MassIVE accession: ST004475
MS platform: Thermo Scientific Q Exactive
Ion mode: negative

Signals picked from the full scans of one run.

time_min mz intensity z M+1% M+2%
10.86 155.063 3.0e4 - - -
10.87 83.049 4.3e4 - - -
10.91 140.963 1.9e5 - - -
10.92 83.001 4.3e4 - - -
10.92 154.940 2.9e4 - - -
10.95 156.998 8.2e4 - - -
10.97 97.000 8.0e4 - - -
10.97 83.049 4.2e4 - - -
10.97 155.064 3.0e4 - - -
11.00 105.017 9.5e4 - - -
11.01 156.998 9.0e4 - - -
11.01 97.001 5.1e4 - - -
11.02 140.963 1.9e5 - - -
11.03 521.983 3.9e4 - - -
11.06 535.084 8.9e4 2 41 -
11.06 442.017 3.0e4 - - -
11.08 140.963 1.8e5 - - -
11.10 83.001 4.1e4 - - -
11.13 156.998 1.0e5 - - -
11.20 217.108 2.9e4 - - -
11.22 141.071 1.8e5 - - -
11.22 97.000 6.6e4 - - -
11.22 83.049 4.2e4 - - -
11.22 155.063 3.0e4 - - -
11.26 96.939 6.5e4 - - -
11.26 83.001 4.1e4 - - -
11.27 179.038 1.8e5 - - -
11.27 265.057 3.9e4 - - -
11.29 227.101 8.8e4 - - -
11.30 105.955 2.9e4 - - -
11.31 97.000 6.2e4 - - -
11.32 140.964 1.6e5 - - -
11.32 98.974 3.9e4 - - -
11.35 156.998 8.7e4 - - -
11.38 104.021 4.6e4 - - -
11.41 140.963 1.7e5 - - -
11.45 141.071 1.7e5 - - -
11.47 105.955 2.9e4 - - -
11.50 140.963 1.7e5 - - -
11.50 96.939 5.7e4 - - -
11.50 83.001 4.1e4 - - -
11.50 154.939 2.9e4 - - -
11.51 156.998 8.9e4 - - -
11.55 83.049 4.2e4 - - -
11.56 140.963 6.1e4 - - -
11.56 97.000 5.5e4 - - -
11.58 156.998 8.9e4 - - -
11.66 83.050 3.2e4 - - -
11.68 96.939 5.3e4 - - -
11.71 140.963 1.3e5 - - -
11.71 98.974 3.3e4 - - -
11.75 96.939 3.0e4 - - -
11.77 97.000 5.0e4 - - -
11.79 154.940 3.0e4 - - -
11.80 140.963 1.7e5 - - -
11.80 83.001 4.3e4 - - -
11.84 141.071 1.7e5 - - -
11.84 97.000 5.0e4 - - -
11.89 98.974 3.1e4 - - -
11.90 141.071 1.5e5 - - -
11.90 105.955 3.1e4 - - -
11.91 96.939 4.7e4 - - -
11.97 140.963 1.7e5 - - -
12.01 141.071 1.7e5 - - -
12.01 105.955 3.0e4 - - -
12.06 156.998 9.4e4 - - -
12.07 155.063 2.9e4 - - -
12.11 179.038 1.9e5 - - -
12.11 140.963 1.7e5 - - -
12.19 156.998 8.2e4 - - -
12.21 146.966 2.8e5 - - -
12.21 217.108 3.2e4 - - -
12.24 140.964 1.7e5 - - -
12.26 83.049 4.2e4 - - -
12.27 141.071 1.7e5 - - -
12.29 140.963 1.8e5 - - -
12.29 83.001 4.4e4 - - -
12.31 156.998 9.6e4 - - -
12.33 180.923 4.0e4 - - -
12.41 156.998 9.0e4 - - -
12.42 96.939 5.3e4 - - -
12.42 233.103 5.0e4 - - -
12.42 83.001 4.6e4 - - -
12.44 140.963 2.0e5 - - -
12.46 217.108 3.5e4 - - -
12.47 141.071 1.8e5 - - -
12.47 97.001 4.6e4 - - -
12.50 156.998 8.3e4 - - -
12.51 140.963 1.3e5 - - -
12.52 83.049 4.7e4 - - -
12.53 141.071 2.1e5 1 5 -
12.54 218.006 9.7e4 - - -
12.54 105.955 3.4e4 - - -
12.55 156.998 9.4e4 - - -
12.55 220.996 3.2e4 - - -
12.58 115.004 4.7e4 - - -
12.58 299.006 3.9e4 - - -
12.59 234.976 6.4e4 - - -
12.59 204.970 5.8e4 - - -
12.59 231.087 5.2e4 - - -
12.59 105.955 3.5e4 - - -
12.59 314.946 3.2e4 - - -
12.63 140.963 2.0e5 - - -
12.63 223.020 1.6e5 1 6 -
12.63 83.001 4.1e4 - - -
12.63 177.077 4.0e4 - - -
12.63 120.987 3.0e4 - - -
12.64 282.958 8.9e4 - - -
12.64 260.976 8.8e4 - - -
12.65 156.998 9.8e4 - - -
12.69 254.958 3.2e4 - - -
12.70 105.955 3.3e4 - - -
12.70 96.939 3.1e4 - - -
12.72 202.026 7.2e4 - - -
12.75 99.926 1.5e5 - - -
12.75 143.991 6.7e4 - - -
12.76 140.963 2.0e5 - - -
12.76 179.038 1.9e5 - - -
12.76 189.077 3.7e4 - - -
12.77 143.915 1.0e5 - - -
12.77 184.098 8.1e4 - - -
12.77 203.023 7.8e4 - - -
12.78 246.981 6.6e4 - - -
12.78 121.072 3.6e4 - - -
12.79 187.061 5.6e4 - - -
12.79 291.145 3.4e4 - - -
12.80 174.992 1.9e5 - - -
12.80 175.061 7.8e4 - - -
12.81 132.982 3.7e4 - - -
12.82 161.045 1.1e5 - - -
12.83 83.001 3.3e4 - - -
12.83 142.996 2.9e4 - - -
12.84 173.045 9.6e4 - - -
12.85 181.009 7.2e4 - - -
12.85 191.056 6.6e4 - - -
12.86 99.006 2.6e5 - - -
12.87 141.071 1.3e5 - - -
12.87 115.004 7.2e4 - - -
12.87 97.001 3.9e4 - - -
12.88 96.976 1.3e5 - - -
12.88 177.040 5.7e4 - - -
12.89 133.014 3.5e5 1 5 -
12.89 103.004 3.1e5 1 4 -
12.89 98.972 5.0e4 - - -
12.89 203.056 4.9e4 - - -
12.92 189.040 5.4e4 - - -
12.93 306.076 3.0e4 - - -
12.94 175.025 6.4e4 - - -
12.94 240.871 3.8e4 - - -
12.94 163.025 3.2e4 - - -
12.96 234.872 3.0e4 - - -
12.97 155.063 3.6e4 - - -
12.97 78.981 3.1e4 - - -
12.98 205.035 4.4e4 - - -
12.98 98.956 3.4e4 - - -
12.99 196.976 5.5e4 - - -
13.00 505.988 7.3e4 - - -
13.01 193.026 1.2e5 - - -
13.01 156.998 1.1e5 - - -
13.03 194.030 1.2e5 - - -
13.03 173.009 3.9e4 - - -
13.04 105.955 3.1e4 - - -
13.05 111.009 2.9e5 - - -
13.05 141.071 1.3e5 - - -
13.06 195.906 2.4e5 1 12 -
13.06 96.939 9.4e4 - - -
13.06 236.953 8.6e4 - - -
13.06 114.934 5.4e4 - - -
13.06 159.939 4.6e4 - - -
13.06 272.883 4.2e4 - - -
13.06 293.997 4.0e4 - - -
13.06 78.936 3.4e4 - - -
13.07 134.895 1.8e5 - - -
13.07 294.993 1.4e5 - - -
13.07 117.929 1.1e5 - - -
13.07 160.935 8.3e4 - - -
13.07 192.911 7.9e4 - - -
13.07 136.892 5.9e4 - - -
13.08 158.939 2.4e5 - - -
13.08 196.895 9.3e4 - - -
13.09 96.939 7.7e4 - - -
13.09 115.921 6.0e4 - - -
13.09 196.902 3.4e4 - - -
13.09 83.050 3.3e4 - - -
13.10 140.964 1.5e5 - - -
13.10 176.936 9.5e4 - - -
13.11 174.947 3.3e5 - - -
13.11 194.946 2.1e5 - - -
13.11 336.887 3.5e4 - - -
13.11 280.910 3.0e4 - - -
13.12 159.965 7.2e4 - - -
13.13 132.924 3.0e4 - - -
13.14 314.905 3.6e4 - - -
13.14 78.981 3.2e4 - - -
13.15 97.000 8.8e4 - - -
13.15 98.974 5.7e4 - - -
13.15 191.104 3.4e4 - - -
13.16 129.092 8.1e4 - - -
13.24 154.941 3.6e4 - - -
13.28 83.001 3.2e4 - - -
13.28 155.064 3.1e4 - - -
13.29 140.964 1.5e5 - - -
13.29 141.071 1.2e5 - - -
13.29 96.939 7.6e4 - - -
13.37 74.024 2.2e5 - - -
13.37 130.061 1.5e5 - - -
13.37 102.056 9.0e4 - - -
13.37 129.077 7.8e4 - - -
13.37 99.047 5.9e4 - - -
13.37 124.052 5.2e4 - - -
13.37 118.051 4.3e4 - - -
13.37 131.091 3.8e4 - - -
13.37 97.041 3.5e4 - - -
13.37 121.072 2.9e4 - - -
13.38 141.070 1.5e5 - - -
13.38 88.040 5.3e4 - - -
13.44 179.038 2.1e5 - - -
13.47 154.940 4.1e4 - - -
13.50 171.139 1.1e5 - - -
13.51 97.001 5.2e4 - - -
13.51 155.064 3.9e4 - - -
13.52 140.964 1.5e5 - - -
13.57 101.061 8.7e4 - - -
13.60 157.123 2.0e5 - - -
13.65 140.963 1.5e5 - - -
13.75 140.963 1.5e5 - - -
13.75 96.939 5.2e4 - - -
13.75 154.940 4.3e4 - - -
13.75 94.951 2.9e4 - - -
13.78 97.000 4.8e4 - - -
13.81 83.001 3.8e4 - - -
13.84 140.963 1.3e5 - - -
13.91 140.963 1.4e5 - - -
14.02 97.000 4.2e4 - - -
14.02 115.004 3.1e4 - - -
14.04 140.963 1.4e5 - - -
14.04 154.940 4.1e4 - - -
14.04 83.001 3.5e4 - - -
14.05 96.939 4.2e4 - - -
14.11 98.974 3.1e4 - - -
14.17 94.951 3.0e4 - - -
14.18 140.964 1.5e5 - - -
14.18 96.939 4.4e4 - - -
14.18 154.940 4.3e4 - - -
14.18 83.001 3.6e4 - - -
14.19 158.082 5.0e4 - - -
14.19 271.228 3.9e4 - - -
14.20 140.963 1.4e5 - - -
14.21 156.998 1.3e5 - - -
14.34 140.963 1.5e5 - - -
14.34 154.940 4.4e4 - - -
14.34 94.951 3.0e4 - - -
14.37 141.071 1.5e5 - - -
14.37 155.063 4.2e4 - - -
14.42 96.939 4.2e4 - - -
14.42 83.001 3.5e4 - - -
14.44 140.963 1.4e5 - - -
14.49 141.071 1.1e5 - - -
14.50 140.963 1.5e5 - - -
14.50 94.951 3.1e4 - - -
14.51 154.940 4.5e4 - - -
14.51 83.001 3.7e4 - - -
14.56 155.063 4.3e4 - - -
14.56 95.010 3.1e4 - - -
14.59 140.964 1.5e5 - - -
14.60 154.940 4.1e4 - - -
14.60 96.939 3.8e4 - - -
14.60 83.001 3.5e4 - - -
14.60 94.951 3.1e4 - - -
14.64 141.071 1.4e5 - - -
14.66 140.963 1.5e5 - - -
14.66 204.970 5.9e4 - - -
14.66 276.931 2.9e4 - - -
14.66 94.951 2.9e4 - - -
14.71 154.939 4.1e4 - - -
14.72 140.963 1.2e5 - - -
14.75 141.070 1.4e5 - - -
14.75 155.064 4.3e4 - - -
14.75 97.000 3.7e4 - - -
14.78 155.064 3.6e4 - - -
14.80 96.939 3.4e4 - - -
14.81 97.001 3.4e4 - - -
14.83 154.940 4.3e4 - - -
14.87 141.071 1.4e5 - - -
14.95 155.063 4.4e4 - - -
14.95 97.000 3.7e4 - - -
14.95 83.049 3.5e4 - - -
14.97 198.954 7.3e4 - - -
14.98 143.991 4.9e4 - - -
15.02 140.963 1.4e5 - - -
15.03 340.924 3.1e4 - - -
15.09 154.941 3.7e4 - - -
15.09 83.001 3.1e4 - - -
15.13 140.963 1.0e5 - - -
15.15 141.071 1.5e5 - - -
15.17 280.957 3.7e4 - - -
15.18 141.071 1.3e5 - - -
15.18 246.981 4.7e4 - - -
15.22 165.041 2.9e4 - - -
15.23 140.963 1.5e5 - - -
15.34 141.071 1.6e5 - - -
15.34 155.064 4.1e4 - - -
15.34 83.049 3.5e4 - - -
15.35 95.010 3.1e4 - - -
15.38 115.004 4.3e4 - - -
15.38 217.108 2.9e4 - - -
15.40 156.998 1.1e5 - - -
15.40 184.098 1.0e5 - - -
15.40 129.077 5.8e4 - - -
15.40 205.072 5.5e4 - - -
15.41 141.071 1.4e5 - - -
15.41 96.939 4.6e4 - - -
15.41 154.941 3.6e4 - - -
15.41 105.955 3.1e4 - - -
15.42 165.019 1.3e5 - - -
15.42 240.871 3.1e4 - - -
15.43 155.064 3.2e4 - - -
15.44 83.001 4.3e4 - - -
15.45 140.963 1.7e5 - - -
15.45 196.994 6.2e4 - - -
15.45 299.006 3.3e4 - - -
15.47 293.176 2.1e5 1 19 -
15.47 128.035 1.9e5 - - -
15.47 159.066 1.6e5 - - -
15.47 213.149 1.3e5 - - -
15.47 232.979 1.3e5 - - -
15.47 158.082 1.1e5 - - -
15.47 144.067 1.1e5 - - -
15.47 145.087 9.2e4 - - -
15.47 271.228 9.0e4 - - -
15.47 173.082 8.8e4 - - -
15.47 173.118 7.4e4 - - -
15.47 172.098 7.4e4 - - -
15.47 159.103 7.3e4 - - -
15.47 224.165 6.9e4 - - -
15.47 255.196 6.0e4 - - -
15.47 221.155 4.9e4 - - -
15.47 201.149 4.5e4 - - -
15.47 187.134 4.0e4 - - -
15.47 152.047 3.6e4 - - -
15.47 141.030 3.3e4 - - -
15.47 239.129 3.1e4 - - -
15.47 186.113 3.1e4 - - -
15.47 213.113 3.1e4 - - -
15.47 257.139 3.1e4 - - -
15.47 220.996 2.9e4 - - -
15.47 197.082 2.9e4 - - -
15.47 172.106 2.9e4 - - -
15.48 133.051 7.5e4 - - -
15.48 213.015 6.2e4 - - -
15.48 174.955 4.5e4 - - -
15.48 156.944 3.5e4 - - -
15.49 154.947 3.4e5 - - -
15.49 74.024 1.7e5 - - -
15.49 173.957 8.4e4 1 16 -
15.49 86.025 7.2e4 - - -
15.49 142.051 4.1e4 - - -
15.49 352.213 3.2e4 - - -
15.49 241.108 3.1e4 - - -
15.49 95.050 3.0e4 - - -
15.50 124.052 2.7e5 - - -
15.50 130.060 2.5e5 - - -
15.50 116.035 2.0e5 - - -
15.50 95.025 1.8e5 - - -
15.50 82.041 1.7e5 - - -
15.50 132.868 1.7e5 - - -
15.50 94.030 1.5e5 - - -
15.50 123.056 1.4e5 - - -
15.50 269.212 1.3e5 1 17 -
15.50 118.041 1.2e5 - - -
15.50 112.041 1.2e5 - - -
15.50 134.865 1.1e5 - - -
15.50 130.051 1.1e5 - - -
15.50 136.040 1.0e5 - - -
15.50 137.036 9.9e4 - - -
15.50 125.036 9.9e4 - - -
15.50 92.034 9.7e4 - - -
15.50 297.243 9.3e4 - - -
15.50 150.056 9.1e4 - - -
15.50 108.046 8.9e4 - - -
15.50 144.045 8.0e4 - - -
15.50 164.072 7.4e4 - - -
15.50 124.040 7.0e4 - - -
15.50 165.067 6.9e4 - - -
15.50 97.041 6.8e4 - - -
15.50 132.057 6.8e4 - - -
15.50 151.051 6.7e4 - - -
15.50 77.015 6.6e4 - - -
15.50 137.072 6.6e4 - - -
15.50 165.078 6.4e4 - - -
15.50 134.866 6.3e4 - - -
15.50 118.051 6.1e4 - - -
15.50 110.036 6.1e4 - - -
15.50 116.973 5.8e4 - - -
15.50 114.020 5.7e4 - - -
15.50 88.004 5.6e4 - - -
15.50 125.055 5.6e4 - - -
15.50 118.030 5.5e4 - - -
15.50 92.025 5.3e4 - - -
15.50 99.009 5.3e4 - - -
